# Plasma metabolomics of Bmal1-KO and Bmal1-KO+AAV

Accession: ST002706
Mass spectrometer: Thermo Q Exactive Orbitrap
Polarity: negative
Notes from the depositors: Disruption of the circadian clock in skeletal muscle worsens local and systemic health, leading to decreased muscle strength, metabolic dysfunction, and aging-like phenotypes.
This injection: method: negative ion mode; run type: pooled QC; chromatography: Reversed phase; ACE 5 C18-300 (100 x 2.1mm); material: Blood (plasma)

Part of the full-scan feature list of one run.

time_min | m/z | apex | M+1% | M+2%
2.44 | 120.038 | 4.4e6 | - | -
2.45 | 220.970 | 2.1e5 | - | -
2.45 | 124.991 | 5.5e6 | 2 | 4
2.45 | 108.996 | 2.4e6 | 2 | 5
2.45 | 117.019 | 1.5e6 | 4 | -
2.45 | 165.022 | 4.9e5 | - | -
2.45 | 135.012 | 2.9e5 | - | -
2.45 | 265.955 | 2.5e5 | - | -
2.45 | 106.981 | 2.1e5 | - | -
2.45 | 75.008 | 1.9e5 | - | -
2.46 | 96.960 | 3.2e5 | - | -
2.47 | 89.024 | 7.9e5 | 4 | -
2.47 | 237.002 | 2.9e5 | 8 | 4
2.66 | 208.137 | 1.2e6 | 8 | 1
2.66 | 140.150 | 1.3e6 | 7 | 1
2.70 | 136.107 | 1.4e6 | - | -
2.70 | 130.087 | 5.6e5 | 6 | -
2.70 | 198.075 | 4.3e5 | 8 | 1
2.70 | 204.095 | 1.1e6 | - | -
3.03 | 146.938 | 3.8e5 | - | -
3.03 | 198.936 | 2.2e5 | - | -
3.41 | 190.928 | 3.9e5 | - | -
3.61 | 186.086 | 8.7e6 | 3 | 1
3.61 | 254.074 | 2.0e6 | 5 | 1
3.61 | 395.162 | 5.7e5 | 7 | 2
3.61 | 389.142 | 5.0e5 | 14 | 2
3.61 | 316.042 | 2.3e5 | 12 | -
3.61 | 180.066 | 3.8e6 | 10 | 1
3.61 | 248.054 | 8.7e5 | - | -
3.61 | 200.965 | 2.1e5 | - | -
3.61 | 244.045 | 1.9e5 | 4 | 32
3.62 | 322.061 | 3.2e5 | 7 | -
4.12 | 210.038 | 7.3e5 | - | -
4.12 | 142.051 | 4.4e6 | 7 | -
5.25 | 88.988 | 3.8e6 | - | -
5.36 | 329.128 | 2.0e5 | - | -
5.39 | 207.931 | 2.0e5 | - | -
5.99 | 191.020 | 2.4e5 | 8 | -
6.19 | 379.121 | 2.2e5 | 17 | 36
6.31 | 100.004 | 2.4e5 | 4 | -
6.35 | 170.092 | 1.2e7 | 3 | -
6.35 | 238.079 | 3.3e6 | 4 | 1
6.35 | 169.088 | 4.8e5 | - | -
6.35 | 306.066 | 4.6e5 | 6 | -
6.35 | 363.172 | 2.9e5 | 6 | -
6.35 | 357.152 | 2.3e5 | 13 | -
6.36 | 164.072 | 5.0e6 | 10 | 1
6.36 | 232.059 | 1.4e6 | 10 | 1
6.36 | 300.048 | 3.5e5 | 10 | -
6.77 | 264.091 | 3.4e5 | 12 | 4
6.90 | 102.956 | 2.1e5 | - | -
7.03 | 242.943 | 2.0e5 | - | -
7.03 | 124.991 | 1.8e5 | - | -
7.04 | 112.985 | 6.5e6 | - | -
7.04 | 178.978 | 5.2e5 | - | -
7.04 | 152.986 | 2.7e5 | - | -
7.28 | 88.988 | 3.8e5 | - | -
7.38 | 180.973 | 4.8e5 | - | -
7.38 | 248.960 | 3.0e5 | - | -
7.39 | 88.988 | 3.2e5 | - | -
7.42 | 88.988 | 3.1e5 | - | -
7.44 | 111.009 | 1.0e7 | 5 | 1
7.44 | 173.009 | 1.0e7 | 7 | 1
7.44 | 295.049 | 6.4e6 | 12 | 3
7.44 | 363.036 | 1.9e6 | 13 | 4
7.44 | 385.018 | 3.4e5 | 13 | 4
7.51 | 385.018 | 6.7e5 | 13 | -
7.52 | 295.049 | 8.1e7 | 12 | 4
7.52 | 363.036 | 3.8e6 | 14 | 5
7.52 | 111.008 | 1.8e6 | 6 | -
7.52 | 173.009 | 1.2e6 | 6 | 1
7.52 | 613.087 | 9.1e5 | 23 | 15
7.52 | 87.008 | 8.4e5 | - | -
7.52 | 379.001 | 2.2e5 | 13 | -
7.52 | 353.007 | 2.2e5 | 14 | 34
7.52 | 635.069 | 1.9e5 | 27 | 17
7.66 | 102.956 | 2.1e5 | - | -
7.67 | 88.988 | 1.8e5 | - | -
7.70 | 158.978 | 4.9e5 | - | -
7.76 | 174.956 | 1.5e6 | - | -
7.77 | 180.973 | 5.1e5 | - | -
7.77 | 248.960 | 3.3e5 | - | -
7.78 | 157.012 | 2.0e5 | - | -
7.78 | 131.071 | 2.4e5 | - | -
7.78 | 291.079 | 2.3e5 | - | -
7.79 | 503.179 | 5.4e5 | 41 | 8
7.80 | 295.049 | 7.0e5 | 14 | -
7.80 | 437.199 | 6.0e5 | 14 | -
7.80 | 88.987 | 2.0e5 | - | -
7.80 | 242.077 | 5.5e5 | 13 | -
7.80 | 451.165 | 5.0e5 | 34 | 7
7.80 | 145.085 | 2.7e5 | - | -
7.80 | 658.265 | 2.1e5 | 38 | -
7.80 | 206.101 | 1.8e8 | 15 | 1
7.80 | 274.088 | 9.5e6 | 16 | -
7.80 | 205.095 | 2.9e6 | - | -
7.80 | 116.050 | 1.3e6 | 6 | -
7.80 | 252.107 | 7.8e5 | 18 | -
7.80 | 412.203 | 7.0e5 | - | -
7.80 | 220.080 | 3.9e5 | - | -
